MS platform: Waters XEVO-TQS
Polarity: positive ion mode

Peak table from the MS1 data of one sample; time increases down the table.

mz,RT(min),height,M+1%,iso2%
143.447,4.76,3.1e6,-,-
217.117,4.78,5.4e6,-,-
194.844,4.78,4.6e6,-,-
141.143,4.78,3.6e6,-,-
166.809,4.78,3.5e6,-,-
200.220,4.78,3.2e6,-,-
140.951,4.80,4.8e6,-,-
143.639,4.80,3.6e6,-,-
138.455,4.80,2.9e6,-,-
141.015,4.81,3.9e6,-,-
143.703,4.81,3.8e6,-,-
183.195,4.81,3.7e6,-,-
84.819,4.81,3.6e6,-,-
217.309,4.81,3.6e6,-,-
129.942,4.81,2.7e6,-,-
195.292,4.81,2.6e6,-,-
194.588,4.83,3.8e6,-,-
182.811,4.83,3.5e6,-,-
184.795,4.83,3.5e6,-,-
140.567,4.83,3.5e6,-,-
126.038,4.83,3.4e6,-,-
199.324,4.83,3.0e6,-,-
195.228,4.85,3.6e6,-,-
150.424,4.85,3.1e6,-,-
111.893,4.85,3.0e6,-,-
149.144,4.85,2.8e6,-,-
177.306,4.85,2.7e6,-,-
172.954,4.85,2.7e6,-,-
116.117,4.86,4.1e6,-,-
140.695,4.86,3.7e6,-,-
85.203,4.86,3.6e6,-,-
144.664,4.86,3.5e6,-,-
182.939,4.86,3.5e6,-,-
218.590,4.86,3.2e6,-,-
121.494,4.86,2.7e6,-,-
140.439,4.88,3.0e6,-,-
122.262,4.88,2.7e6,-,-
149.016,4.88,2.6e6,-,-
97.620,4.90,4.1e6,-,-
278.562,4.90,3.8e6,-,-
112.213,4.90,3.1e6,-,-
116.181,4.90,3.0e6,-,-
181.723,4.90,2.5e6,-,-
115.669,4.91,4.0e6,-,-
144.728,4.91,3.6e6,-,-
148.760,4.91,2.8e6,-,-
112.853,4.91,2.8e6,-,-
84.499,4.91,2.6e6,-,-
118.357,4.93,2.7e6,-,-
129.878,4.93,2.6e6,-,-
170.842,4.93,2.4e6,-,-
96.788,4.95,4.3e6,-,-
98.196,4.95,4.2e6,-,-
56.144,4.95,3.6e6,-,-
97.172,4.95,3.3e6,-,-
98.260,4.95,2.7e6,-,-
170.778,4.95,2.7e6,-,-
181.979,4.95,2.3e6,-,-
84.947,4.96,4.2e6,-,-
166.489,4.96,3.8e6,-,-
143.511,4.96,3.6e6,-,-
113.045,4.96,3.6e6,-,-
55.632,4.96,3.4e6,-,-
181.659,4.96,2.9e6,-,-
55.696,4.96,2.9e6,-,-
112.725,4.96,2.8e6,-,-
143.127,4.98,6.9e6,-,-
140.567,4.98,4.6e6,-,-
143.832,4.98,4.0e6,-,-
96.916,4.98,3.9e6,-,-
167.065,4.98,3.8e6,-,-
96.724,4.98,3.3e6,-,-
167.193,4.98,2.7e6,-,-
171.034,4.98,2.6e6,-,-
173.786,4.98,2.3e6,-,-
198.620,5.00,4.9e6,-,-
142.295,5.00,3.8e6,-,-
167.257,5.00,3.7e6,-,-
157.273,5.00,3.4e6,-,-
111.701,5.00,3.0e6,-,-
97.236,5.00,2.9e6,-,-
126.166,5.00,2.5e6,-,-
112.789,5.01,3.7e6,-,-
56.208,5.01,3.6e6,-,-
113.173,5.01,3.5e6,-,-
142.231,5.01,3.3e6,-,-
125.974,5.01,3.0e6,-,-
278.434,5.01,2.6e6,-,-
182.107,5.01,2.3e6,-,-
143.255,5.03,5.3e6,-,-
112.021,5.03,3.0e6,-,-
142.807,5.05,5.9e6,-,-
140.631,5.05,3.8e6,-,-
125.846,5.06,4.3e6,-,-
278.626,5.06,4.2e6,-,-
145.048,5.06,2.8e6,-,-
177.178,5.06,2.8e6,-,-
181.403,5.06,2.5e6,-,-
125.782,5.06,2.1e6,-,-
127.574,5.08,6.0e6,-,-
